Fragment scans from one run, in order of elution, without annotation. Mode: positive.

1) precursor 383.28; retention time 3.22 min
# Intense, >50%
383.2762
# Moderate, 15-50%
114.0914
# Faint, <15%
215.0328; 292.7385; 294.0757

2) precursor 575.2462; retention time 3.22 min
# Intense, >50%
159.0414; 575.2458
# Moderate, 15-50%
407.1674; 413.1922
# Faint, <15%
114.0916; 128.0442; 134.8620; 160.0448; 160.1490; 185.0416; 292.9576; 303.2467; 393.1496; 397.1588; 408.1688; 412.1851; 414.1960; 437.1761

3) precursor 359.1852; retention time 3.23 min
# Intense, >50%
137.0596
# Moderate, 15-50%
133.0647; 163.0751; 175.0750; 189.0912
# Faint, <15%
114.0915; 131.0493; 135.0804; 138.0673; 145.0647; 151.0753; 164.0795; 188.0825; 350.8874

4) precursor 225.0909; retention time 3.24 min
# Intense, >50%
141.0697; 169.1010; 179.0853; 197.0959
# Moderate, 15-50%
91.0545; 129.0698; 155.0854; 165.0697; 166.0775; 167.0854; 225.0907
# Faint, <15%
55.0185; 67.0546; 103.0545; 105.0336; 115.0543; 119.0492; 130.0732; 131.0490; 142.0726; 143.0487; 153.0696; 154.0777; 155.9745; 156.0888; 157.0645; 159.0437; 169.0646; 170.1044; 178.0773; 180.0889; 181.1013; 182.0725; 183.0789; 198.0992; 207.0792

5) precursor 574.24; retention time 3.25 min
# Intense, >50%
159.0414; 407.1669
# Moderate, 15-50%
413.1932
# Faint, <15%
52.9081; 73.0216; 134.0513; 139.0734; 157.0473; 158.0544; 160.0453; 185.0420; 275.7445; 393.1514; 397.1599; 408.1705; 412.1843; 423.1609; 444.4756; 559.2107

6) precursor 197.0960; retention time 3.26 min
# Intense, >50%
197.0959
# Moderate, 15-50%
141.0697; 169.1010; 179.0853
# Faint, <15%
55.0186; 67.0547; 81.0338; 90.9481; 91.0546; 105.0336; 107.0856; 115.0542; 118.9247; 119.0492; 128.0620; 129.0699; 131.0490; 133.1010; 135.1167; 136.9356; 142.0729; 153.0699; 154.0775; 155.0854; 161.0957; 167.0854; 168.0890; 169.0647; 170.1042; 174.9849; 178.0775; 179.1055; 180.0888; 181.0646; 182.0725; 195.0800

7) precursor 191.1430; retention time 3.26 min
# Intense, >50%
107.0858; 109.1014; 121.1012; 131.0855; 173.1323; 191.1428
# Moderate, 15-50%
67.0547; 71.0497; 85.0652; 93.0702; 95.0859; 97.0651; 105.0701; 123.0804; 133.1011; 135.0804; 147.1167; 149.1324
# Faint, <15%
61.0113; 69.0705; 81.0705; 91.0547; 95.0496; 105.9632; 109.0651; 110.1048; 111.0807; 117.0700; 119.0857; 121.0648; 135.1165; 145.1011; 149.0960; 150.9512; 158.1096; 166.0376

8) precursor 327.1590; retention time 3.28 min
# Intense, >50%
137.0597; 163.0753
# Moderate, 15-50%
131.0491; 133.0648; 135.0803; 151.0755; 253.0538
# Faint, <15%
56.9654; 67.0547; 84.9601; 89.0601; 95.0859; 103.0545; 105.0700; 109.0648; 114.0921; 121.0652; 138.0632; 145.0651; 157.0648; 175.0759; 177.0916; 189.0910; 198.7771; 211.0282; 235.1114; 241.0808; 242.0837; 255.0697; 259.0909; 260.0953; 271.0637; 273.0803; 303.0830; 304.0863; 317.0690

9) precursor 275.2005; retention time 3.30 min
# Intense, >50%
105.0701; 119.0857; 133.1012; 147.1168; 275.2002
# Moderate, 15-50%
55.0548; 67.0548; 69.0705; 79.0548; 81.0704; 91.0547; 93.0703; 95.0857; 107.0858; 109.1014; 121.1015; 131.0857; 145.1010; 149.0960; 159.1170; 161.1322; 257.1899
# Faint, <15%
83.0860; 107.0492; 109.0649; 117.0703; 121.0649; 123.0813; 135.0805; 135.1167; 151.1118; 163.1117; 173.1324; 202.0849; 208.8828; 226.8937

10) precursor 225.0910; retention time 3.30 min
# Intense, >50%
141.0697; 169.1010; 179.0853; 197.0959
# Moderate, 15-50%
91.0546; 129.0699; 155.0854; 165.0696; 166.0777; 167.0854; 225.0906
# Faint, <15%
55.0185; 64.0756; 64.0793; 103.0545; 105.0337; 115.0542; 119.0493; 130.0737; 131.0490; 142.0732; 143.0484; 153.0696; 154.0775; 157.0648; 159.0441; 169.0646; 170.1050; 178.0774; 180.0883; 181.0644; 181.1010; 182.0726; 183.0800; 198.0989; 207.0799

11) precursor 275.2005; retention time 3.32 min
# Intense, >50%
105.0701; 119.0856; 133.1011; 147.1167; 275.2003
# Moderate, 15-50%
55.0549; 67.0548; 69.0704; 79.0546; 81.0703; 91.0546; 93.0702; 95.0859; 107.0857; 109.1013; 121.1013; 131.0854; 145.1010; 149.0959; 159.1168; 161.1323; 163.1113
# Faint, <15%
83.0859; 97.0652; 106.0736; 109.0651; 117.0700; 134.1044; 135.0804; 135.1168; 137.0959; 148.1202; 151.1113; 173.1322; 239.1796; 257.1899

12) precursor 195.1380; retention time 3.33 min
# Intense, >50%
67.0548; 81.0703; 93.0702; 135.1168
# Moderate, 15-50%
55.0549; 69.0705; 79.0547; 81.0339; 91.0546; 95.0859; 97.0651; 107.0857; 117.0701; 118.9250; 131.0856; 133.1012; 149.1324; 159.1169; 177.1273; 195.1379
# Faint, <15%
55.9351; 57.0341; 61.0112; 63.9733; 83.0496; 83.0859; 90.9481; 95.0497; 105.0700; 105.9172; 111.0806; 121.0651; 121.1013; 135.0805; 136.9353; 151.1115

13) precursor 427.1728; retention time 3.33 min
# Intense, >50%
189.0520; 427.1730
# Moderate, 15-50%
190.0558; 411.1414
# Faint, <15%
60.9908; 121.0285; 151.0756; 219.8566; 381.6807; 393.1308; 412.1465

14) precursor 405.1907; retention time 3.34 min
# Intense, >50%
167.0702
# Moderate, 15-50%
193.0859
# Faint, <15%
63.9241; 79.0545; 103.0547; 105.0701; 107.0494; 121.0650; 124.0522; 125.0596; 131.0491; 133.0648; 135.0804; 137.0595; 145.0645; 147.0437; 149.0594; 151.0753; 153.0544; 161.0595; 163.0752; 168.0769; 169.0810; 173.0598; 175.0753; 177.0913; 179.0707; 181.0856; 187.0754; 194.0893; 219.1008; 233.1166; 263.1063

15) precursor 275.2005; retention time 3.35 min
# Intense, >50%
105.0701; 119.0857; 133.1012; 147.1167; 275.2004
# Moderate, 15-50%
55.0549; 67.0548; 69.0704; 79.0547; 81.0704; 83.0860; 91.0546; 93.0703; 95.0859; 107.0857; 109.1014; 121.1014; 131.0855; 145.1011; 149.0960; 159.1170; 161.1326; 163.1117
# Faint, <15%
97.0651; 97.1013; 109.0651; 117.0702; 135.0804; 135.1169; 137.0959; 151.1120; 165.1272; 171.1165; 173.1326; 239.1789; 257.1896

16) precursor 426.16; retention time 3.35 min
# Intense, >50%
189.0521
# Moderate, 15-50%
411.1412
# Faint, <15%
176.0445; 190.0584; 203.0520; 393.1292; 411.0866; 412.1462; 426.1631

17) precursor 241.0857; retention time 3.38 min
# Intense, >50%
105.0337; 167.0854; 179.0853; 197.0959
# Moderate, 15-50%
91.0546; 141.0698; 145.0281; 155.0491; 163.0390; 169.1008; 178.0774; 195.0793; 208.8833; 223.0752
# Faint, <15%
65.0488; 65.0524; 67.0546; 84.9600; 95.0859; 106.0370; 119.0494; 129.0694; 153.0692; 155.0852; 158.1535; 162.9733; 168.0882; 177.0693; 180.0883; 180.9837; 182.0721; 190.8726; 196.0873; 198.1004; 236.8777; 241.0854

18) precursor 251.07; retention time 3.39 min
# Intense, >50%
205.0645; 233.0594
# Moderate, 15-50%
223.0750
# Faint, <15%
95.0857; 177.0695; 179.0850; 195.0804; 206.0677; 224.0782; 234.0631

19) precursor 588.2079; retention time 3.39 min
# Intense, >50%
123.0441
# Moderate, 15-50%
197.0961; 233.0593
# Faint, <15%
82.9204; 124.0473; 192.8371; 205.0640; 223.0753; 225.0903; 234.0639; 251.0695; 269.0799; 381.0765

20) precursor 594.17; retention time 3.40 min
# Intense, >50%
309.0731
# Moderate, 15-50%
123.0441; 307.0795; 310.0769
# Faint, <15%
89.0601; 97.0283; 113.8956; 114.0909; 124.0482; 145.0257; 152.8989; 168.1012; 185.0419; 195.9715; 264.0751; 265.0797; 308.0810; 311.0786; 360.6891

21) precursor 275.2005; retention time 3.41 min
# Intense, >50%
81.0702; 105.0701; 119.0856; 133.1012; 147.1167; 275.2002
# Moderate, 15-50%
55.0548; 67.0548; 69.0704; 79.0548; 83.0857; 91.0546; 93.0702; 95.0858; 107.0857; 109.1014; 121.1011; 131.0854; 145.1008; 149.0962; 159.1166; 161.1325; 163.1116
# Faint, <15%
57.0341; 97.0652; 107.0495; 109.0651; 117.0700; 123.0806; 135.0802; 135.1165; 137.0963; 157.1006; 173.1321; 226.8937; 257.1901

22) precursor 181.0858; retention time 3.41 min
# Intense, >50%
181.0856
# Faint, <15%
55.0548; 61.0113; 67.0547; 79.0548; 81.0703; 83.0495; 83.0861; 84.9601; 91.0545; 93.0700; 95.0495; 95.0857; 105.0699; 107.0857; 109.1009; 111.0805; 111.9682; 116.9719; 121.0645; 121.1010; 125.0597; 125.0964; 135.0804; 135.1168; 138.0672; 139.0746; 139.9874; 149.0598; 153.0909; 157.0109; 163.0752; 163.1118; 174.9847; 175.9856; 176.9804

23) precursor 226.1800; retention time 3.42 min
# Intense, >50%
81.0703; 83.0859; 95.0858; 97.1014; 163.1479; 180.1744
# Moderate, 15-50%
55.0548; 57.0705; 67.0548; 69.0704; 93.0703; 97.0650; 107.0856; 111.0803; 121.1012; 124.1121; 179.0855; 226.1800
# Faint, <15%
64.9408; 71.0859; 79.0545; 85.0652; 86.0604; 100.0759; 109.1012; 110.0968; 114.0916; 125.0959; 131.0854; 135.1166; 138.1278; 169.1012; 173.1323; 181.1586; 197.0960; 198.1853

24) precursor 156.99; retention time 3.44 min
# Intense, >50%
106.9921; 115.9641; 125.0025
# Moderate, 15-50%
74.9380; 97.0078; 133.9744
# Faint, <15%
53.9397; 72.9374; 73.9380; 78.9975; 86.9735; 88.9527; 90.9481; 92.9484; 105.9555; 110.0715; 113.9638; 114.9658; 116.9717; 126.9553; 130.0078; 131.9744; 133.9500; 144.9656; 151.9602

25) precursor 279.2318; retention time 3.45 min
# Intense, >50%
67.0547; 81.0703; 95.0858; 109.1013
# Moderate, 15-50%
69.0704; 79.0546; 83.0859; 93.0701; 107.0857; 121.1011; 123.1168; 135.1166
# Faint, <15%
55.0549; 57.0340; 57.0705; 71.0496; 85.0651; 91.0546; 97.0649; 97.1014; 105.0700; 111.0803; 119.0854; 131.0853; 133.1010; 137.1323; 145.1007; 147.1166; 149.0231; 149.1321; 159.1168; 161.1321; 173.1320; 243.2098; 261.2207; 279.2312

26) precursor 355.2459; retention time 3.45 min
# Intense, >50%
355.2448
# Moderate, 15-50%
337.2218
# Faint, <15%
68.9673; 69.0707; 95.0867; 114.0914; 308.8995; 319.2118; 320.2119; 337.2583; 338.2245

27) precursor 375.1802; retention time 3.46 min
# Intense, >50%
137.0597
# Moderate, 15-50%
131.0491; 163.0752; 167.0702
# Faint, <15%
79.0548; 103.0544; 105.0699; 107.0495; 133.0647; 135.0801; 138.0623; 147.0803; 151.0755; 153.0544; 161.0595; 164.0788; 165.0906; 168.0777; 169.0813; 175.0746; 187.0754; 189.0906; 193.0857; 265.1225

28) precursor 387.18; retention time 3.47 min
# Intense, >50%
351.1616; 367.1566; 369.1720
# Moderate, 15-50%
55.9351; 72.9377; 90.9480; 128.9635; 333.1519; 349.1458
# Faint, <15%
71.9298; 73.9454; 89.9402; 102.9477; 118.9429; 129.9710; 130.9789; 131.9866; 142.9792; 143.9868; 144.9577; 146.9736; 151.9759; 157.9664; 158.0023; 158.9732; 172.0186; 182.0385; 200.0493; 214.0648; 228.0442; 331.1345; 352.1652; 367.1127; 368.1659; 370.1747; 387.1808

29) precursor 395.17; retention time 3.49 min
# Intense, >50%
98.0967; 311.1168
# Faint, <15%
57.0704; 63.9082; 85.0650; 96.0809; 99.0999; 182.1540; 294.0908; 312.1190; 329.1959; 395.1719

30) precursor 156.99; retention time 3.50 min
# Intense, >50%
106.9921; 115.9641; 125.0024
# Moderate, 15-50%
74.9380; 97.0078; 133.9745
# Faint, <15%
53.9397; 70.9422; 72.9375; 73.9380; 78.9974; 86.9734; 88.9526; 90.9480; 92.9484; 105.9553; 110.0713; 112.9763; 113.9638; 114.9660; 116.9613; 116.9716; 126.9553; 130.0085; 133.9501; 144.9655; 148.0182; 151.9608; 156.9904

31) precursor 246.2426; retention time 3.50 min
# Intense, >50%
246.2422
# Faint, <15%
57.0704; 70.0654; 85.1012; 88.0760; 98.0966; 102.0912; 102.0976; 105.0700; 106.0864; 183.9241; 186.9272; 202.2155; 228.2319

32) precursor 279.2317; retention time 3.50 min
# Intense, >50%
67.0547; 81.0702; 95.0857; 109.1012; 149.0231
# Moderate, 15-50%
61.0112; 69.0704; 79.0546; 93.0703; 107.0856; 121.1011; 123.1167; 135.1165
# Faint, <15%
55.0549; 57.0704; 71.0499; 83.0858; 91.0548; 97.1015; 102.0190; 105.0703; 111.0805; 119.0850; 131.0851; 133.1011; 137.1330; 145.1011; 147.1168; 149.0961; 149.1325; 150.0266; 161.1317; 219.0560; 243.2094; 261.2213; 279.2308

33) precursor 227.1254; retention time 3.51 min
# Intense, >50%
227.1243
# Moderate, 15-50%
55.0547; 67.0547; 81.0703; 83.0859; 95.0859; 107.0856; 109.1008; 114.0840; 180.0885; 180.1745; 198.1004; 203.9373; 208.9439
# Faint, <15%
77.0450

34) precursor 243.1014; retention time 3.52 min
# Intense, >50%
147.0438; 165.0545
# Moderate, 15-50%
81.0703; 95.0495; 137.0595
# Faint, <15%
60.0871; 91.0545; 109.0651; 115.9644; 116.9722; 119.0495; 121.0288; 135.0801; 148.0470; 166.0576; 179.0859; 187.1468; 197.0963; 209.8841; 210.8824; 233.8993; 238.8793; 243.1012

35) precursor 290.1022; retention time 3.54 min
# Intense, >50%
257.0677; 290.1017
# Faint, <15%
67.0548; 81.0705; 93.0702; 98.1107; 119.0851; 139.0388; 229.0733; 242.0450; 244.0606; 246.0750; 248.2608; 258.0710; 260.0551; 275.0781

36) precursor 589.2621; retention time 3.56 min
# Intense, >50%
427.2084; 589.2605
# Moderate, 15-50%
159.0416
# Faint, <15%
97.9163; 139.0727; 147.0439; 185.0416; 205.0204; 259.1302; 273.1480; 322.1022; 411.1740; 426.2012; 428.2119

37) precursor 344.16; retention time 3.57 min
# Intense, >50%
137.0596; 138.0675
# Moderate, 15-50%
106.0415; 123.0441
# Faint, <15%
78.0470; 95.0494; 107.0493; 124.0520; 129.0697; 131.0491; 139.0700; 144.0571; 150.0677; 151.0750; 157.0647; 161.0596; 163.0754; 175.0754; 176.0829; 189.0910; 194.0939

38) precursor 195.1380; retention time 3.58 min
# Intense, >50%
67.0548; 81.0703; 93.0702; 135.1168
# Moderate, 15-50%
69.0704; 79.0547; 81.0340; 83.0495; 90.9480; 91.0545; 95.0858; 97.0651; 107.0857; 117.0701; 118.9249; 131.0855; 133.1012; 149.1324; 159.1168; 177.1274; 195.1379
# Faint, <15%
55.0549; 55.9351; 61.0112; 72.9377; 83.0859; 105.0704; 105.9173; 109.1013; 121.0650; 121.1013; 135.0806; 136.9355; 151.9586; 166.9956; 185.0062

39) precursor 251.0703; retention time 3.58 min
# Intense, >50%
205.0646; 233.0595
# Moderate, 15-50%
223.0750
# Faint, <15%
79.0216; 95.0857; 177.0702; 195.0804; 204.9297; 206.0681; 224.0790; 234.0638

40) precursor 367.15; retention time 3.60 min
# Intense, >50%
159.0414
# Moderate, 15-50%
160.0456
# Faint, <15%
85.0869; 95.0863; 97.0638; 121.1016; 245.0464; 351.1206

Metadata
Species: Euphorbiaceae
Acquired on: Q-Exactive Plus
Preparation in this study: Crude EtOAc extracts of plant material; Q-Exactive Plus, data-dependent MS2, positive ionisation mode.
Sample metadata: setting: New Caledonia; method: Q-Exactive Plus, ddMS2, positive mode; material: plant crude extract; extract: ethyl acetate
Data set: New Caledonian Euphorbiaceae part1
MassIVE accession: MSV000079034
